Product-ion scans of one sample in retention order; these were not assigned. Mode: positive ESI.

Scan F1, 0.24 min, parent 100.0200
95.019 12
83.014 5
82.014 100
78.009 3
77.008 68
59.999 6
58.998 87
58.954 4
56.965 7

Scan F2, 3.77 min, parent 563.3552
563.357 100
328.068 7
301.761 7
245.882 7
174.067 6
84.081 15
70.065 15
69.893 6

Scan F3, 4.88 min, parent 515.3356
515.332 100
497.325 8
372.722 5
345.033 6
107.085 8
105.070 6
84.081 10
81.070 11
69.071 7
67.055 7

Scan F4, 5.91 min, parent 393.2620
393.262 100
357.244 12
231.174 13
115.037 12
112.039 16
99.080 15
95.086 12
93.070 13
81.070 11
69.070 10

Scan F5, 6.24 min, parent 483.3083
483.302 100
455.121 6
419.325 9
409.107 5
320.251 5
200.133 5
171.082 5
134.931 5
127.997 5
84.081 9

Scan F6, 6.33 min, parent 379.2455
379.246 100
367.824 8
211.149 15
185.132 8
147.117 8
119.085 9
116.071 9
95.086 15
83.085 8
81.070 14

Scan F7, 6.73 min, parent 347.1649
347.165 100
272.238 6
218.029 6
147.081 5
109.102 7
107.086 7
95.085 12
94.943 7
81.070 9
67.055 10

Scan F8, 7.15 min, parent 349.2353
349.235 100
304.162 6
119.086 8
81.070 10

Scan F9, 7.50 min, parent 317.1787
317.177 100
127.164 6
84.948 7
55.014 6

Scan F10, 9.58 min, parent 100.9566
60.045 100
59.061 15

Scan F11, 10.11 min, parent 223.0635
158.971 100
62.563 50

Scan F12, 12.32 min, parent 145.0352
122.019 100
121.966 30
103.956 3
102.970 4
97.008 8
84.960 25
62.929 6

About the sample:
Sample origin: Mus musculus
MS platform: Q Exactive
This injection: time: necropsy; method: C18 reverse phase, positive mode, Q Exactive; latitude and longitude as deposited: 42.06 N, 87.67 W; strain: C57BL/6N; material: stool; extract: methanol-water (1:1); treatment: BBS (control); sleep: ad libitum
Study: ONR Primary - Stool
Keywords: sleep, GNPS, ONR, Stool, Metabolomics
